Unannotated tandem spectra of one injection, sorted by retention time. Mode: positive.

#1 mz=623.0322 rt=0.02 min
393.9642=18 413.9713=11 415.9673=12 455.9843=17 475.9901=18 477.9859=33 540.0042=93 541.0067=9 558.0150=28 623.0320=100

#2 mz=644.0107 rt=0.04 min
602.0203=29 622.0306=5 644.0124=100

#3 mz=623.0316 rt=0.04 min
331.9460=10 393.9644=17 413.9711=13 415.9675=12 455.9832=20 475.9893=20 477.9868=35 540.0043=87 558.0154=29 623.0318=100

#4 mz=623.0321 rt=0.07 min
331.9445=11 393.9646=18 413.9704=14 415.9668=11 455.9830=17 475.9902=20 477.9850=30 540.0041=93 558.0152=28 623.0315=100

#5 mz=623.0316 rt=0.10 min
331.9450=10 393.9635=17 413.9711=12 415.9662=12 455.9839=16 475.9900=19 477.9861=34 540.0038=79 558.0152=29 623.0317=100

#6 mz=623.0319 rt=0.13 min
393.9641=17 413.9718=11 415.9666=13 455.9833=16 475.9894=17 477.9857=29 540.0043=87 541.0074=10 558.0150=26 623.0323=100

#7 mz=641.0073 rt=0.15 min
602.0209=100 603.0294=64 641.0107=28

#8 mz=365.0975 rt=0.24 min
157.0126=5 175.0361=14 203.0351=34 211.0051=4 217.0507=5 229.0175=4 235.0524=6 249.0670=5 327.1038=15 365.0969=100

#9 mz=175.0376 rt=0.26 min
71.0265=19 82.0352=14 86.0299=20 87.0146=19 96.0516=25 114.0273=11 114.0643=20 118.0607=100 128.0460=12 175.0349=12

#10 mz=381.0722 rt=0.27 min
118.0603=13 138.0309=21 175.0374=14 191.0053=13 203.0342=52 205.0504=100 209.0173=13 210.0618=25 232.0465=93 250.0799=21

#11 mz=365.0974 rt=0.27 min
136.0516=6 158.0952=12 165.0357=4 175.0370=21 203.0343=37 211.0491=4 232.9842=4 327.1022=7 363.1175=9 365.0975=100

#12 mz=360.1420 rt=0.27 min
84.9977=100 96.9993=29 109.0011=20 127.0138=66 132.0407=10 145.0266=68 162.0543=10 163.0386=16 205.0499=16 210.0622=26

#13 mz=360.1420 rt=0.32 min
84.9983=86 96.9998=37 99.0141=15 109.0019=26 127.0145=69 145.0259=100 163.0402=30 172.0277=14 191.0043=17 210.0611=22

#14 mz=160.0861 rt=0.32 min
69.0013=6 71.0271=7 79.0247=11 81.0386=8 86.0298=12 87.0138=9 100.0469=10 140.0846=7 158.0955=100 160.0855=11

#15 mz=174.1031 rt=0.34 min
70.0321=66 71.0275=43 82.0336=12 86.0294=30 87.0139=52 88.0554=10 96.0511=7 108.0515=7 112.0596=21 174.1037=100

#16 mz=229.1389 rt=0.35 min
70.0318=16 84.0499=7 96.0517=7 114.0280=12 114.0650=3 124.0505=6 142.0630=100 143.0654=5 170.0596=5 229.1390=88

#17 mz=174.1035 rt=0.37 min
69.0015=8 70.0323=8 71.0275=49 86.0301=25 87.0139=100 88.0559=10 128.0252=10 130.0405=12 146.0382=10 174.1039=79

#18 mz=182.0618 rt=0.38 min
77.0059=6 91.0244=100 92.0277=9 95.0196=42 107.0223=29 118.0385=10 119.0229=47 120.0549=11 123.0189=48 136.0522=55

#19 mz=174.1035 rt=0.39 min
70.0323=10 71.0273=44 86.0288=23 87.0136=100 98.0310=11 103.0254=9 130.0410=34 131.0433=6 146.0368=31 174.1034=58

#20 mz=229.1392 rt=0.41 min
70.0325=15 96.0520=7 114.0284=9 114.0649=5 116.0435=3 124.0506=6 142.0627=100 143.0662=7 170.0594=6 229.1387=100

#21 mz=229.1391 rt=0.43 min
70.0323=16 96.0512=6 114.0279=10 114.0646=4 124.0505=5 126.0665=3 142.0629=100 143.0668=6 170.0600=3 229.1390=77

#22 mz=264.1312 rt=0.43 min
86.0660=7 87.0010=11 128.0819=9 131.0328=21 136.0372=12 182.0982=20 200.1103=100 201.1140=7 228.1072=20 246.1183=8

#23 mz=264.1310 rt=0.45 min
84.9981=8 87.0013=13 128.0820=9 131.0334=25 136.0377=8 182.0982=26 200.1103=100 201.1127=9 228.1077=17 246.1197=8

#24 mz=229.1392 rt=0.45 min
70.0324=22 96.0527=5 114.0281=8 116.0440=5 124.0513=7 126.0655=8 135.0566=5 142.0626=100 143.0670=7 229.1391=72

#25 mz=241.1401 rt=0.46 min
84.0499=7 91.0253=2 98.0681=3 128.0833=4 144.0773=2 168.0803=2 196.0789=12 197.0799=2 213.1429=2 241.1396=100

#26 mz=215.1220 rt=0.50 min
70.0324=49 72.0481=78 91.0255=12 99.0171=8 115.0297=8 116.0443=100 116.0814=8 122.0359=8 125.0312=10 181.9904=9

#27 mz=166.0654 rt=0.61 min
77.0061=5 79.0223=7 91.0243=10 93.0400=6 95.0207=4 103.0262=99 104.0285=4 105.0169=4 120.0549=100 121.0583=7

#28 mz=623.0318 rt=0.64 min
393.9633=21 413.9701=11 415.9672=10 455.9820=15 475.9897=18 477.9851=34 540.0039=88 541.0066=11 558.0153=29 623.0312=100

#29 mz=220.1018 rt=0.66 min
69.9964=35 85.0340=18 90.0253=23 95.0199=40 97.9948=65 113.0324=19 124.0500=100 142.0640=30 184.0776=31 202.0886=28

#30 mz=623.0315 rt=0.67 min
331.9436=10 393.9640=18 413.9713=13 415.9666=13 455.9848=18 475.9901=18 477.9851=33 540.0039=90 558.0162=30 623.0317=100

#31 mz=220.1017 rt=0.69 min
69.9965=15 85.0345=13 90.0261=23 95.0201=37 97.9950=54 113.0322=17 124.0503=100 142.0623=40 184.0779=36 202.0892=28

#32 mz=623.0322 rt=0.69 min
393.9644=19 413.9702=12 415.9655=12 455.9821=16 475.9897=20 477.9858=35 540.0038=89 541.0067=11 558.0154=29 623.0314=100

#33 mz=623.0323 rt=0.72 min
331.9426=12 393.9643=24 413.9700=16 415.9678=15 455.9837=20 475.9903=23 477.9858=37 540.0041=99 558.0153=33 623.0311=100

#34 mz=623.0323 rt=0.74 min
331.9440=12 393.9632=25 413.9714=13 415.9670=12 455.9834=20 475.9898=21 477.9865=37 540.0043=94 558.0150=31 623.0320=100

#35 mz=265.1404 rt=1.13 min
72.9954=19 74.0263=6 98.9469=6 105.0054=65 120.0554=9 206.0638=100 208.0071=7 265.1408=10

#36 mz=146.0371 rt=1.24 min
77.0073=4 91.0243=14 92.0261=2 95.0181=2 104.0217=4 105.0200=1 117.0309=8 118.0388=8 128.0245=7 146.0371=100

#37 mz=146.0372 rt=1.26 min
77.0067=4 91.0247=13 95.0197=1 104.0214=7 117.0305=11 118.0388=7 119.0416=1 128.0247=7 129.0277=1 146.0371=100

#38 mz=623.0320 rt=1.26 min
331.9438=10 393.9634=21 413.9721=12 415.9655=11 455.9836=18 475.9904=21 477.9853=37 540.0036=94 558.0148=29 623.0314=100

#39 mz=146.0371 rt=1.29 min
77.0069=4 91.0247=14 92.0269=2 95.0204=2 104.0214=7 105.0158=2 117.0312=9 118.0388=9 128.0245=7 146.0372=100

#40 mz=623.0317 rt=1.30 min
393.9630=21 413.9705=14 415.9670=14 455.9830=19 475.9890=18 477.9858=33 540.0041=97 541.0060=10 558.0153=30 623.0319=100

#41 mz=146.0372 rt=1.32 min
77.0062=5 91.0244=13 92.0279=1 95.0204=1 104.0217=6 105.0166=2 117.0309=10 118.0391=9 128.0248=6 146.0370=100

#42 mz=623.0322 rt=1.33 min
331.9438=9 393.9631=17 413.9711=10 415.9668=11 455.9824=16 475.9893=17 477.9855=33 540.0041=79 558.0155=25 623.0314=100

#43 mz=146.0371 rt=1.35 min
77.0070=2 91.0244=15 92.0280=1 95.0197=1 104.0215=7 105.0152=1 117.0310=9 118.0383=8 128.0247=8 146.0372=100

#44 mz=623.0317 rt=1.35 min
331.9445=11 393.9635=23 413.9718=12 415.9665=13 455.9831=19 475.9899=19 477.9860=37 540.0038=90 558.0154=30 623.0320=100

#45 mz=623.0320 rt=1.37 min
331.9439=10 393.9641=19 413.9708=12 415.9669=11 455.9830=15 475.9896=17 477.9854=33 540.0040=88 558.0159=29 623.0314=100

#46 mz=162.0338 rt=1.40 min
89.0086=30 92.0185=2 105.0041=3 116.0232=69 117.0262=7 120.0199=9 134.0400=3 144.0211=29 145.0251=3 162.0336=100

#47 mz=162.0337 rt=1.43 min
89.0088=23 92.0201=2 105.0044=2 116.0232=51 117.0260=6 120.0190=7 134.0355=4 144.0217=27 145.0249=4 162.0339=100

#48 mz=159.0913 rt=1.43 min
72.0115=42 89.0102=52 114.0280=17 116.0228=100 116.9521=10 120.0178=24 134.0342=15 144.0202=83

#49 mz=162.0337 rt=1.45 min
89.0085=14 90.0095=3 92.0197=2 116.0229=48 117.0256=2 120.0188=5 134.0364=3 144.0213=32 145.0230=4 162.0335=100

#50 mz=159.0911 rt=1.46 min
72.0114=38 89.0094=27 114.0281=19 116.0227=100 120.0187=23 130.0396=11 144.0206=63

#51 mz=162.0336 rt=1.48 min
89.0084=16 92.0185=1 94.0353=2 116.0226=51 117.0257=3 120.0179=7 134.0355=4 144.0211=26 145.0258=2 162.0333=100

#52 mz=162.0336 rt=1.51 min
72.0114=2 89.0083=21 92.0192=5 116.0233=40 117.0258=3 120.0190=10 121.0205=2 134.0352=6 144.0215=28 162.0331=100

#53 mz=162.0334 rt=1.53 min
89.0091=24 116.0229=47 117.0253=2 120.0186=14 144.0215=30 145.0247=5 162.0331=100

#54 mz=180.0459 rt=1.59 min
77.0066=22 81.0024=2 95.0200=11 105.0059=100 106.0095=6

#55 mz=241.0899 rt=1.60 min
95.0201=9 105.0054=100 105.0401=10 106.0107=16 121.0028=44 135.0565=10 198.0318=30 199.0399=11 216.0449=13 241.0898=65

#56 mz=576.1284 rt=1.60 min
210.0272=40 217.9965=29 228.0384=24 236.0080=46 254.0197=100 272.0310=31 327.0906=23 345.1026=26 397.0653=46 415.0752=74

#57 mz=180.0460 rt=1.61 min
77.0067=20 81.0025=2 95.0200=11 105.0059=100 106.0093=6

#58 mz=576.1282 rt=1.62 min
192.0149=26 210.0268=35 217.9962=29 228.0381=27 236.0077=52 254.0200=100 272.0312=33 345.1026=25 397.0639=39 415.0746=85

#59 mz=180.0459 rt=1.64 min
77.0067=18 81.0018=1 95.0197=10 105.0058=100 106.0096=5

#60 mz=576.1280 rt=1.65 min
192.0147=27 210.0278=35 217.9960=35 228.0391=29 236.0089=54 254.0201=100 272.0305=27 345.1037=28 397.0625=47 415.0743=75

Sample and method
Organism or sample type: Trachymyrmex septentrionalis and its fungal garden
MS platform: impact HD
Run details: chamber: bottom; latitude and longitude as deposited: 34.92 N, 79.35 W; material: fungus garden; extract: dichloromethane:methanol 2:1
Dataset: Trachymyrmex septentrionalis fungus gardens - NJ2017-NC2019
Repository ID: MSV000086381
